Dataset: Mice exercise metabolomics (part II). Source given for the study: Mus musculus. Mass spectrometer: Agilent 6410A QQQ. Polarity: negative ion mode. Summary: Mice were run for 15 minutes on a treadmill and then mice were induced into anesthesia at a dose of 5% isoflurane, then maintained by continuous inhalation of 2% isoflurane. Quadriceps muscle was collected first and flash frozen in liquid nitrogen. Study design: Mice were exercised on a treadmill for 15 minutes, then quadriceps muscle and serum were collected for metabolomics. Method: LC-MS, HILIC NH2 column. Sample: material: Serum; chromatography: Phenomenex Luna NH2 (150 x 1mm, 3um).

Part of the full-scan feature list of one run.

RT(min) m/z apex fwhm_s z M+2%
17.92 389.001 1.3e3 20 - -
17.92 252.927 1.1e3 5 - -
17.94 810.961 2.1e3 24 - -
17.94 739.052 1.8e3 24 - -
17.94 451.020 1.7e3 14 - -
17.94 832.013 1.4e3 22 - -
17.96 1178.998 1.2e3 21 - -
17.96 1125.051 1.2e3 19 - -
17.96 956.994 1.1e3 17 - -
17.96 559.070 1.0e3 23 - -
17.97 350.050 2.9e3 22 - -
17.99 1105.069 2.2e3 16 1 26
17.99 937.035 1.2e3 17 1 -
17.99 945.018 1.1e3 17 1 -
18.01 138.982 2.2e3 13 - -
18.01 1092.078 2.2e3 12 2 -
18.01 719.064 2.0e3 18 - -
18.01 793.989 1.7e3 24 1 -
18.01 777.010 1.6e3 23 1 -
18.01 96.975 1.5e3 36 - -
18.01 541.103 1.3e3 16 - -
18.02 899.077 2.5e3 13 2 -
18.02 150.981 2.5e3 20 - -
18.02 918.055 2.3e3 14 2 -
18.02 1111.062 1.8e3 14 2 -
18.02 1087.094 1.3e3 19 1 55
18.02 388.001 1.3e3 17 - -
18.04 1141.031 3.6e3 18 1 -
18.04 1100.066 3.0e3 11 2 -
18.04 1073.101 2.7e3 12 2 -
18.04 809.958 2.1e3 23 - -
18.04 150.985 2.1e3 19 - -
18.04 1046.135 1.1e3 14 - -
18.06 926.043 3.0e3 15 2 -
18.06 192.991 2.0e3 6 - -
18.06 78.961 2.0e3 18 - -
18.06 1119.544 1.3e3 13 1 -
18.06 1130.062 1.1e3 14 2 -
18.07 173.015 3.1e3 5 - -
18.07 451.016 2.3e3 17 1 -
18.07 637.116 1.3e3 5 - -
18.07 1043.631 1.3e3 13 - -
18.07 703.073 1.2e3 19 - -
18.11 528.992 1.4e3 16 - -
18.12 423.961 1.3e3 16 - -
18.14 189.047 3.2e3 9 - -
18.14 306.082 2.5e3 24 - -
18.14 578.906 1.6e3 31 - -
18.14 540.942 1.2e3 23 - -
18.14 231.089 1.0e3 6 - -
18.16 520.936 2.0e3 9 - -
18.16 444.939 1.5e3 17 - -
18.17 208.076 2.8e3 72 - -
18.17 115.083 1.1e3 40 - -
18.19 165.029 2.9e3 10 - -
18.19 272.882 2.1e3 12 - -
18.19 176.989 1.3e3 10 - -
18.21 283.268 1.6e3 27 - -
18.22 156.998 2.1e3 19 - -
18.24 197.002 1.2e3 13 - -
18.26 116.967 2.4e3 14 - -
18.26 248.979 2.3e3 83 - -
18.26 249.027 1.9e3 10 - -
18.26 212.919 1.4e3 9 - -
18.26 310.901 1.4e3 14 - -
18.27 176.052 3.0e3 15 - -
18.27 330.901 1.3e3 10 - -
18.27 275.118 1.2e3 12 - -
18.29 254.884 1.5e3 16 - -
18.29 143.114 1.3e3 147 - -
18.29 116.931 1.1e3 9 - -
18.29 203.063 1.1e3 8 - -
18.29 250.872 1.0e3 16 - -
18.31 155.954 2.6e3 18 - -
18.31 61.994 2.1e3 15 - -
18.31 186.980 1.6e3 13 - -
18.31 204.920 1.4e3 10 - -
18.32 194.911 2.2e3 22 - -
18.32 192.964 1.8e3 13 - -
18.32 230.864 1.3e3 12 - -
18.32 126.911 1.2e3 161 - -
18.36 165.031 2.4e3 11 - -
18.36 233.930 1.6e3 21 - -
18.36 150.954 1.4e3 27 - -
18.39 406.991 1.8e3 10 - -
18.41 230.867 1.7e3 4 - -
18.44 87.015 2.2e3 7 - -
18.44 147.037 2.1e3 9 - -
18.44 266.938 1.8e3 8 - -
18.44 213.007 1.8e3 11 - -
18.44 250.964 1.4e3 7 - -
18.46 295.000 3.5e3 7 - -
18.46 156.994 2.1e3 84 - -
18.46 196.043 1.1e3 6 - -
18.46 330.895 1.0e3 10 - -
18.47 94.987 2.6e3 217 - -
18.47 579.032 1.2e3 8 - -
18.51 157.130 1.8e3 38 - -
18.51 132.998 1.0e3 9 - -
18.52 59.020 3.2e3 150 - -
